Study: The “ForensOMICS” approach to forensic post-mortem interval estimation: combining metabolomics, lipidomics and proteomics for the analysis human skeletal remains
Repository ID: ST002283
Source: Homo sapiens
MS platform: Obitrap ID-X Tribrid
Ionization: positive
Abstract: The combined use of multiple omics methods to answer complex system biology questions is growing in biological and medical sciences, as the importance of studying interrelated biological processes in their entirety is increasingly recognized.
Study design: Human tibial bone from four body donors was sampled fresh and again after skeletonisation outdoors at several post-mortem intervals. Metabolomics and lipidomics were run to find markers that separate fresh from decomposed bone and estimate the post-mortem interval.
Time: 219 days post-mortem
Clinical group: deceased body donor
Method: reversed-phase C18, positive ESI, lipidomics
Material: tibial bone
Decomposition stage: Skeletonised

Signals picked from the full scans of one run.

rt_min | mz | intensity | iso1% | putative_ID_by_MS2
2.70 | 1096.7909 | 1.3e6 | 61 |
2.70 | 923.6366 | 1.0e6 | 44 |
2.70 | 466.4101 | 9.8e5 | - |
2.73 | 797.5223 | 6.0e6 | - |
2.73 | 535.3997 | 3.5e6 | 63 |
2.73 | 414.3579 | 2.6e6 | 27 | C24H48NO4+
2.73 | 879.6103 | 1.7e6 | 109 |
2.73 | 1052.7640 | 1.5e6 | 56 |
2.73 | 592.4188 | 1.3e6 | 94 |
2.73 | 901.6235 | 1.3e6 | 99 |
2.73 | 584.4723 | 8.4e5 | 35 |
2.75 | 857.5970 | 1.8e6 | 99 |
2.76 | 796.5191 | 1.2e7 | - | Trinactin, C43H70O12 [M+NH4]+
2.78 | 798.5253 | 1.6e6 | 11 |
2.78 | 836.5871 | 1.5e6 | 18 |
2.78 | 858.6003 | 8.7e5 | - |
2.79 | 513.3865 | 2.8e6 | 66 |
2.79 | 563.0677 | 1.8e6 | 78 |
2.80 | 577.7431 | 1.6e6 | 85 |
2.80 | 1008.7379 | 1.6e6 | 65 |
2.80 | 467.4357 | 1.1e6 | 32 | C32H55N2+
2.80 | 561.4981 | 9.4e5 | - | C35H65N2O3+
2.80 | 543.4878 | 8.9e5 | - |
2.80 | 549.4983 | 8.4e5 | 36 |
2.81 | 408.3638 | 1.1e6 | - |
2.81 | 549.0614 | 8.2e5 | - |
2.82 | 813.5713 | 4.5e6 | 91 |
2.82 | 835.5840 | 2.7e6 | 97 |
2.82 | 563.7365 | 1.0e6 | - |
2.83 | 548.3926 | 2.0e6 | 79 |
2.84 | 791.5584 | 5.6e6 | 82 |
2.84 | 491.3737 | 1.7e6 | 67 |
2.84 | 533.7172 | 1.7e6 | 109 |
2.84 | 964.7120 | 1.6e6 | 53 |
2.84 | 469.3607 | 8.4e5 | 54 |
2.86 | 920.6858 | 1.3e6 | 48 |
2.90 | 519.0419 | 1.1e6 | 74 |
2.91 | 747.5325 | 9.4e6 | 77 |
2.91 | 810.5344 | 6.8e6 | 48 |
2.91 | 769.5454 | 6.1e6 | 75 |
2.91 | 876.6596 | 1.9e6 | 46 |
2.96 | 725.5195 | 9.7e6 | 79 |
2.96 | 431.3841 | 1.6e6 | 32 |
2.97 | 703.5064 | 1.1e7 | 77 |
2.97 | 832.6337 | 1.5e6 | 45 |
2.99 | 656.2252 | 1.2e6 | 58 |
3.00 | 628.1935 | 1.3e6 | 59 |
3.00 | 519.4877 | 1.2e6 | 34 | C33H63N2O2+
3.02 | 681.4933 | 9.1e6 | 79 |
3.02 | 788.6077 | 1.0e6 | 39 |
3.03 | 1128.6618 | 2.4e6 | 59 | valinomycin, C54H90N6O18 [M+NH4]+
3.06 | 659.9821 | 7.2e6 | 42 |
3.10 | 659.4804 | 9.6e6 | - |
3.10 | 431.3840 | 2.4e6 | 28 |
3.10 | 824.5500 | 1.7e6 | 50 |
3.10 | 744.5819 | 1.1e6 | 41 |
3.11 | 637.4673 | 1.4e7 | 72 |
3.11 | 466.4098 | 9.2e5 | 28 |
3.12 | 410.7878 | 8.8e5 | - |
3.15 | 615.4542 | 1.9e7 | 65 |
3.15 | 593.4412 | 1.2e7 | 59 |
3.15 | 545.5033 | 9.1e6 | 40 |
3.15 | 570.4567 | 3.9e6 | 32 |
3.15 | 526.4306 | 3.7e6 | 30 |
3.15 | 614.4827 | 3.4e6 | - |
3.15 | 658.5092 | 2.7e6 | 39 |
3.15 | 512.4151 | 2.3e6 | - |
3.15 | 600.4673 | 2.1e6 | 31 |
3.15 | 1168.8477 | 2.1e6 | 65 |
3.15 | 733.5170 | 1.9e6 | 68 |
3.15 | 746.5615 | 1.9e6 | - |
3.15 | 682.5470 | 1.8e6 | 42 |
3.15 | 791.5583 | 1.7e6 | - |
3.15 | 700.5559 | 1.3e6 | 42 |
3.15 | 814.0734 | 1.3e6 | - |
3.15 | 790.5875 | 1.2e6 | - |
3.15 | 557.9140 | 1.2e6 | - |
3.15 | 452.3944 | 1.1e6 | 24 |
3.15 | 422.3840 | 1.1e6 | 26 |
3.15 | 629.4688 | 1.1e6 | 42 |
3.15 | 378.3579 | 1.0e6 | - |
3.15 | 777.5429 | 1.0e6 | 102 |
3.15 | 548.3926 | 1.0e6 | - |
3.15 | 496.4205 | 9.8e5 | 32 |
3.15 | 800.0575 | 9.5e5 | - |
3.15 | 466.4097 | 9.3e5 | - |
3.15 | 540.4465 | 8.9e5 | 36 |
3.21 | 1124.8218 | 2.4e6 | 56 |
3.21 | 963.5936 | 2.2e6 | 63 |
3.21 | 1168.8475 | 2.1e6 | 68 |
3.21 | 656.5298 | 1.0e6 | 34 |
3.22 | 1008.6513 | 1.0e6 | 69 |
3.25 | 571.4282 | 1.2e7 | 57 |
3.28 | 549.4154 | 7.4e6 | 65 |
3.28 | 533.5036 | 7.2e6 | 36 |
3.28 | 1080.7956 | 3.0e6 | 58 |
3.28 | 708.5625 | 1.5e6 | - |
3.28 | 411.3261 | 9.5e5 | 30 | C28H43O2+
3.28 | 985.5755 | 9.4e5 | - |
3.30 | 696.5625 | 4.5e6 | 44 |
3.30 | 651.5051 | 1.8e6 | 41 |
3.30 | 668.5313 | 9.8e5 | 46 | C36H70N5O6+
3.35 | 527.4025 | 4.6e6 | 62 |
3.35 | 1036.7698 | 2.1e6 | 59 |
3.39 | 582.5449 | 1.1e6 | 36 | C36H72NO4+
3.40 | 505.3898 | 5.9e6 | 62 |
3.40 | 722.5783 | 5.5e6 | 42 |
3.40 | 992.7438 | 3.1e6 | 67 |
3.40 | 559.5191 | 3.0e6 | 37 |
3.40 | 677.5204 | 2.3e6 | 40 |
3.40 | 694.5470 | 1.9e6 | 32 |
3.40 | 378.3582 | 1.1e6 | - |
3.44 | 710.5783 | 2.6e6 | 42 |
3.44 | 665.5206 | 9.8e5 | 38 | C37H69N4O6+
3.45 | 948.7178 | 3.2e6 | 57 |
3.45 | 483.3766 | 2.1e6 | 53 |
3.52 | 904.6913 | 2.6e6 | 50 |
3.53 | 736.5939 | 3.0e6 | 46 |
3.53 | 708.5625 | 1.4e6 | 41 |
3.53 | 702.2128 | 1.2e6 | 66 |
3.53 | 691.5359 | 1.2e6 | 46 |
3.59 | 860.6651 | 2.8e6 | 50 |
3.59 | 446.3629 | 1.4e6 | 27 | C28H48NO3+
3.60 | 547.5192 | 9.2e5 | 41 |
3.66 | 816.6392 | 2.5e6 | 48 | C42H90NO13+
3.66 | 710.5780 | 9.1e5 | 43 |
3.71 | 934.6382 | 1.7e6 | - |
3.72 | 772.6130 | 1.5e6 | 44 | C40H86NO12+
3.74 | 962.6695 | 1.8e6 | 65 |
3.77 | 935.6416 | 1.0e6 | 41 |
3.80 | 606.4754 | 9.6e5 | 40 |
3.80 | 487.3605 | 9.3e5 | 38 |
3.80 | 443.3345 | 9.2e5 | - |
3.80 | 1013.6267 | 8.3e5 | 59 |
3.81 | 371.3159 | 2.0e6 | 24 | Di(2-ethylhexyl) adipate, C22H42O4 [M+H]+
3.81 | 416.3736 | 1.4e6 | 39 |
3.81 | 388.3941 | 1.4e6 | 31 |
3.83 | 728.5873 | 1.7e6 | 39 |
3.87 | 592.4599 | 3.6e6 | 34 | C32H66NO6S+
3.87 | 682.5467 | 2.5e6 | 43 |
3.88 | 710.5782 | 5.7e6 | 42 |
3.88 | 665.5205 | 3.5e6 | 42 |
3.88 | 687.5023 | 1.0e6 | - |
3.88 | 510.3700 | 1.0e6 | 33 | C29H52NO4P [M+H]+
3.91 | 684.5602 | 9.7e5 | 38 |
3.99 | 1036.6822 | 3.9e6 | 68 |
3.99 | 1013.6067 | 3.2e6 | 62 |
3.99 | 561.5345 | 3.1e6 | 39 |
3.99 | 991.6248 | 2.9e6 | 59 |
3.99 | 1062.6980 | 1.6e6 | 70 |
3.99 | 1039.6227 | 1.3e6 | 86 |
3.99 | 1017.6402 | 1.1e6 | 68 |
3.99 | 736.5938 | 9.7e5 | - |
4.03 | 534.3701 | 1.2e6 | 42 |
4.04 | 640.5351 | 9.5e5 | 35 |
4.06 | 726.5999 | 2.1e6 | - |
4.06 | 701.5178 | 1.5e6 | - |
4.07 | 696.5623 | 6.7e6 | 41 | C38H74N5O6+
4.08 | 724.5936 | 2.0e7 | 47 |
4.08 | 679.5358 | 8.7e6 | 43 |
4.10 | 504.3601 | 7.1e6 | 35 |
4.10 | 750.6092 | 3.9e6 | 55 |
4.10 | 722.5781 | 1.9e6 | 44 |
4.10 | 476.3286 | 1.3e6 | 27 |
4.10 | 459.3023 | 1.2e6 | 25 |
4.10 | 422.3840 | 1.0e6 | 25 |
4.12 | 576.4648 | 1.1e6 | 40 |
4.14 | 705.5517 | 1.2e6 | - |
4.25 | 620.4909 | 2.5e6 | 43 | C34H70NO6S+
4.25 | 991.6249 | 8.7e5 | 64 |
4.26 | 738.6093 | 1.0e7 | 47 |
4.26 | 693.5515 | 4.3e6 | 46 | C39H73N4O6+
4.26 | 710.5782 | 3.3e6 | 48 |
4.27 | 776.2310 | 1.0e6 | 71 |
4.31 | 764.6249 | 7.3e6 | 46 |
4.31 | 736.5938 | 2.9e6 | 45 |
4.32 | 719.5674 | 2.0e6 | 49 |
4.40 | 422.3841 | 1.2e6 | - |
4.40 | 622.5396 | 1.0e6 | 42 |
4.40 | 466.4099 | 9.1e5 | 32 |
4.40 | 378.3581 | 8.2e5 | 33 |
4.52 | 513.8422 | 6.3e6 | 16 |
4.52 | 570.7119 | 1.6e6 | - |
4.52 | 379.0141 | 1.4e6 | - |
4.52 | 511.8469 | 1.3e6 | - |
4.52 | 410.7880 | 1.3e6 | - |
4.52 | 471.7955 | 1.2e6 | - |
4.52 | 531.8527 | 8.4e5 | - |
4.56 | 675.6751 | 2.1e6 | 47 | C44H87N2O2+
4.56 | 360.3237 | 8.3e5 | 25 |
4.75 | 474.4304 | 1.1e6 | 38 | C31H56NO2+
4.76 | 1041.6576 | 8.6e5 | 67 |
4.81 | 548.5031 | 1.2e6 | 43 |
4.81 | 1084.7608 | 8.6e5 | 71 |
4.82 | 550.4612 | 1.1e6 | 35 |
4.82 | 1106.7427 | 8.3e5 | 55 |
4.93 | 764.6249 | 1.1e6 | 51 |
4.94 | 466.4101 | 9.6e5 | - |
5.14 | 778.6401 | 3.9e6 | 49 |
5.14 | 752.6236 | 1.7e6 | 52 |
